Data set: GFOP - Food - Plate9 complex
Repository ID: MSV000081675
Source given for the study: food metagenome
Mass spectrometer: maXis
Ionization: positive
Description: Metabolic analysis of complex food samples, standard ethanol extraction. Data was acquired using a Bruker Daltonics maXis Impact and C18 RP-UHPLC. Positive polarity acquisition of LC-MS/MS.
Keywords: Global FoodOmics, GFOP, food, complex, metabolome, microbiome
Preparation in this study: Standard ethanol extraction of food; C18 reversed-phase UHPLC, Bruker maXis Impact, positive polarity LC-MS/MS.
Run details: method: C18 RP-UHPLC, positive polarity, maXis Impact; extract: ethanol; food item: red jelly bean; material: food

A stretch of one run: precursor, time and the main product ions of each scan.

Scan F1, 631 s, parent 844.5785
strong (>30%): 844.5813
medium (5-30%): 184.0733
weak (<5%): 842.6860 841.6971 795.5532 679.4641 621.4146 563.3787 505.3314 447.2929 389.2547 313.1987 233.1760 117.0917

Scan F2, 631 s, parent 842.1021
strong (>30%): 184.0741
medium (5-30%): 839.6289 838.6317 737.4947 703.5883 679.4556 621.4240 563.3796 505.3259 447.2942 389.2576 233.1764 186.1237 117.0929

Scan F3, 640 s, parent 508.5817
strong (>30%): 508.5815
medium (5-30%): 506.5486

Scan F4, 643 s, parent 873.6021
strong (>30%): 873.6016
medium (5-30%): 704.5930 703.5881 621.4200 577.5161 575.5030 447.2975 184.0732
weak (<5%): 599.5036 563.3771 233.1751 186.1263 175.1343 117.0944

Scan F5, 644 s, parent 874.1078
strong (>30%): 874.1034
medium (5-30%): 872.5923 705.5912 704.5919 703.5847 621.4189 575.5088 563.3724 447.2957 184.0750
weak (<5%): 599.4982 577.5192 389.2506 117.0924

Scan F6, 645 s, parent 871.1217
strong (>30%): 704.5865 703.5886
medium (5-30%): 868.7078 867.7148 705.5949 701.5669 679.4559 621.4223 575.5023 233.1753 184.0708 175.1310 157.1049 117.0919

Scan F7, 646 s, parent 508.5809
strong (>30%): 508.5834
medium (5-30%): 506.5371

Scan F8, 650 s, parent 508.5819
strong (>30%): 508.5811
medium (5-30%): 506.5328

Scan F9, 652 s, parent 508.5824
strong (>30%): 508.5816
weak (<5%): 506.5245

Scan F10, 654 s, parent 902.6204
strong (>30%): 902.6241 604.5370 603.5366
medium (5-30%): 899.7670 619.5314 605.5522 602.5281 601.5053 599.5056 447.2910 339.2869 265.2545
weak (<5%): 731.5987 600.5023

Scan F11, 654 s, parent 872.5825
strong (>30%): 872.5746 704.5893 703.5864
medium (5-30%): 869.7269 868.7045 707.4548 705.5896 601.5167 599.5035 577.5228 575.5019 475.2948
weak (<5%): 576.5111 533.3347

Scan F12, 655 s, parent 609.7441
strong (>30%): 609.7471
medium (5-30%): 447.2924 236.2385

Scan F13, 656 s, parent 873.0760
strong (>30%): 873.0775 704.5903 703.5854
medium (5-30%): 870.7701 869.7263 707.4604 705.5967 599.5049 577.5234 575.5083 417.2475 184.0726
weak (<5%): 649.4145 475.2920

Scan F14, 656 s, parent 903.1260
strong (>30%): 903.1228 603.5355
medium (5-30%): 901.6095 619.5247 605.5469 604.5381 601.5131 505.3329 447.2987 265.2525
weak (<5%): 621.4164 599.5019 389.2578 117.0908

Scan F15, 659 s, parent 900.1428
strong (>30%): 730.6061 729.6021 603.5363
medium (5-30%): 897.7484 896.7421 881.7598 619.5289 604.5392 601.5217 599.5038 563.3860 447.2964 265.2537 186.1213

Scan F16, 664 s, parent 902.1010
strong (>30%): 902.0993 603.5348
medium (5-30%): 899.7688 731.6107 730.6073 649.4139 619.5334 605.5378 604.5406 601.5201 599.4996 475.2896 339.2859 265.2515

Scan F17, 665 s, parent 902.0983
strong (>30%): 902.0986 603.5358
medium (5-30%): 730.6024 707.4572 605.5505 604.5374 601.5190 599.5046 475.2879 200.1204
weak (<5%): 765.5006 649.4141 533.3309 417.2397

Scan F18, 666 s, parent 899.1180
strong (>30%): 896.7357 895.7364 730.6075 729.6002 604.5349 603.5345
medium (5-30%): 765.4877 731.6043 649.4128 601.5215 599.5041 533.3316 200.1221 87.0446

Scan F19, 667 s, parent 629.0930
strong (>30%): 629.0933
medium (5-30%): 621.4189 447.2940 389.2485
weak (<5%): 409.2634

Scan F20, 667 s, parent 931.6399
strong (>30%): 931.6435
medium (5-30%): 927.7946 737.5076 703.5871 619.5308 603.5391 117.0903
weak (<5%): 853.5871 795.5458 601.5184 447.2903 389.2562 244.1644 186.1249

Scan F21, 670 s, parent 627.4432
strong (>30%): 624.0328
medium (5-30%): 621.4174 563.3672 505.3316 467.8119 447.2908 409.2714 371.2444 351.2306

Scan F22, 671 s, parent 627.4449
strong (>30%): 624.3857 624.0270
medium (5-30%): 447.2936 438.2894 429.2894 389.2463 351.2307

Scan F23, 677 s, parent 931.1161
strong (>30%): 931.1200
medium (5-30%): 928.6414 707.4515 649.4189 591.3723
weak (<5%): 929.1390 928.1490 927.7766 823.5419 765.4941 703.5891 533.3344 475.2839 157.1233

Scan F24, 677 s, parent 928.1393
strong (>30%): 925.7814 924.7739
medium (5-30%): 928.1367 881.5751 869.7533 765.4930 707.4537 703.5955 603.5350 591.3729 533.3182 475.2873 200.1203 87.0450

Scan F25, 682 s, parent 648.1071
strong (>30%): 648.1061
medium (5-30%): 447.3024 438.2901 409.2703 389.2508 380.2435 337.1082
weak (<5%): 467.3034 351.2200 338.1077

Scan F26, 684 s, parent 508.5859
strong (>30%): 508.5842
weak (<5%): 506.5418

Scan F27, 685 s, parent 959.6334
strong (>30%): 959.6389
medium (5-30%): 957.6636 957.1437 956.7989 907.7675 765.4973 707.4619 679.4574 603.5367 591.3713 563.3748 505.3434 157.1246 99.0810

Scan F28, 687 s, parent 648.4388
strong (>30%): 648.4390
medium (5-30%): 337.1067
weak (<5%): 632.4329 622.4103 621.4172 496.3369 467.8134 467.3079 447.2906 438.2935 409.2704 389.2504 380.2494 351.2237

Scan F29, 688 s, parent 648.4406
strong (>30%): 648.4410
medium (5-30%): 337.1075
weak (<5%): 646.5447 632.4133 632.0820 621.4244 505.3302 447.2921 409.2678 389.2462 380.2454 351.2256

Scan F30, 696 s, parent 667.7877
strong (>30%): 667.7888
medium (5-30%): 438.7859 389.2506

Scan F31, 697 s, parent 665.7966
strong (>30%): 621.4177 389.2588 298.2785 117.0914

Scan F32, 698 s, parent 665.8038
strong (>30%): 663.4881 651.7617 649.4155 563.3763 533.3289 496.3201 467.3105 438.7897 438.2878 409.2737 244.1696 117.0928

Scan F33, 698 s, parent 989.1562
strong (>30%): 989.1641
medium (5-30%): 986.6841 907.7686 591.3660
weak (<5%): 987.1940 921.7520 908.7894 817.6881 707.4495 575.5008 563.3765 533.3317 200.1232 157.1245

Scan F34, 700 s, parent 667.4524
strong (>30%): 667.4496
weak (<5%): 621.4176 505.3366 475.2860 467.3146 458.3049 447.2890 438.2888 417.2458 409.2642 389.2496 380.2439 197.1147 175.1358

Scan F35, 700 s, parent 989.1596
strong (>30%): 989.1609
medium (5-30%): 987.1890 986.6821 907.7690
weak (<5%): 986.1962 823.5372 817.6868 765.4992 707.4523 649.4161 621.4169 591.3645 417.2499 177.1189

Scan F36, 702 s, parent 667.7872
strong (>30%): 667.7874
weak (<5%): 665.5301 652.4337 621.4148 533.3242 505.3366 496.3311 475.2892 447.2904 438.2933 409.2662 389.2540 380.2483 117.0904

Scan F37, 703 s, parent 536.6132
strong (>30%): 536.6139
medium (5-30%): 534.6016 426.7988 282.2781 270.3200

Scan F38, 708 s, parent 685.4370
strong (>30%): 685.4360

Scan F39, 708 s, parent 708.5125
strong (>30%): 664.4584 663.4524 608.3951 607.3917 552.3300 551.3293 495.2668
medium (5-30%): 665.4634 609.3971 553.3334 496.2698 439.2033
weak (<5%): 708.5174 497.2744

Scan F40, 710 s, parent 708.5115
strong (>30%): 664.4586 663.4536 608.3947 607.3910 552.3323 551.3286 496.2721 495.2670
medium (5-30%): 665.4614 609.3979 553.3306 439.2048
weak (<5%): 497.2760 440.2036

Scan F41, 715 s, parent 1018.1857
strong (>30%): 1018.1790
medium (5-30%): 1016.1954 1015.7150 1015.2079 883.7703 882.7582 881.7596 855.7508 707.4597 649.4165 599.5046 533.3231 508.5468 424.2225

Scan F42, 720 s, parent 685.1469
strong (>30%): 683.4446 679.4619 615.4949 559.5157 496.3300 467.3084 447.2881 438.7923 438.2898 389.2491 342.2267

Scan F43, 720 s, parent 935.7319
strong (>30%): 935.7303
medium (5-30%): 933.7173 881.7563 656.4949 655.4861 337.2368
weak (<5%): 932.1295 882.7659 870.7397 869.7268 867.7029 637.4889 603.5416 338.2315

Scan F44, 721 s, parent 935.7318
strong (>30%): 935.7329
medium (5-30%): 933.7176 656.4910 337.2382
weak (<5%): 882.7489 881.7559 869.7324 868.7151 867.7094 655.4871 638.4805 637.4941 599.5194 338.2403

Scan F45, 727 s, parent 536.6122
strong (>30%): 536.6143
medium (5-30%): 283.2848 282.2783 281.2932 265.2556
weak (<5%): 203.0605

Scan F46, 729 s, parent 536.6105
strong (>30%): 536.6137
medium (5-30%): 534.6047 284.3289 283.2823 282.2805

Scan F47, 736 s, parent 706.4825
strong (>30%): 706.4805
medium (5-30%): 704.5475 703.5477 438.2867
weak (<5%): 612.9201 607.3911 505.3246 365.1348

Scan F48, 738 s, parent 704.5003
strong (>30%): 525.8571 525.3554 409.2688

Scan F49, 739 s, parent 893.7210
strong (>30%): 893.7195
medium (5-30%): 891.7080 319.2258
weak (<5%): 890.7307 637.4766 613.4781 575.5039

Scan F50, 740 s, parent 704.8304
strong (>30%): 563.3728 467.8042 447.2925 438.2924

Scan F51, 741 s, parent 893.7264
strong (>30%): 893.7252
medium (5-30%): 637.4753 319.2258
weak (<5%): 597.4948 577.5103 575.5032

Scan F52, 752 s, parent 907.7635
strong (>30%): 907.7699
medium (5-30%): 843.7120 626.5193 625.5212 603.5406
weak (<5%): 605.5514

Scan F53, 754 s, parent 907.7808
strong (>30%): 907.7748
medium (5-30%): 625.5160 604.5347 603.5358
weak (<5%): 626.5220

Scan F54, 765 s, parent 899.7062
strong (>30%): 899.7101
medium (5-30%): 897.7455 621.4875 619.4707 598.4944 597.4869
weak (<5%): 896.7514 895.7321 622.4894 620.4723 603.5209 599.4990

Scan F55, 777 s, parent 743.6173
strong (>30%): 743.6168
medium (5-30%): 465.3990 461.3601 439.3845
weak (<5%): 578.5205

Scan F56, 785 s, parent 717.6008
strong (>30%): 717.5995
medium (5-30%): 579.5369 461.3603 439.3795 433.3241 411.3507
weak (<5%): 602.5240 601.5151 580.5403 440.3797 434.3327 306.2769 239.2380 99.0824

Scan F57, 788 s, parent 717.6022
strong (>30%): 717.6022
medium (5-30%): 601.5191 579.5345 578.5203 577.5170 461.3580 439.3778 433.3362 411.3468 306.2767
weak (<5%): 580.5438 462.3743 412.3514 307.2889

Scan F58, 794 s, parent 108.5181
strong (>30%): 106.0145 102.9447 99.9476 90.9480 72.9401 57.9392
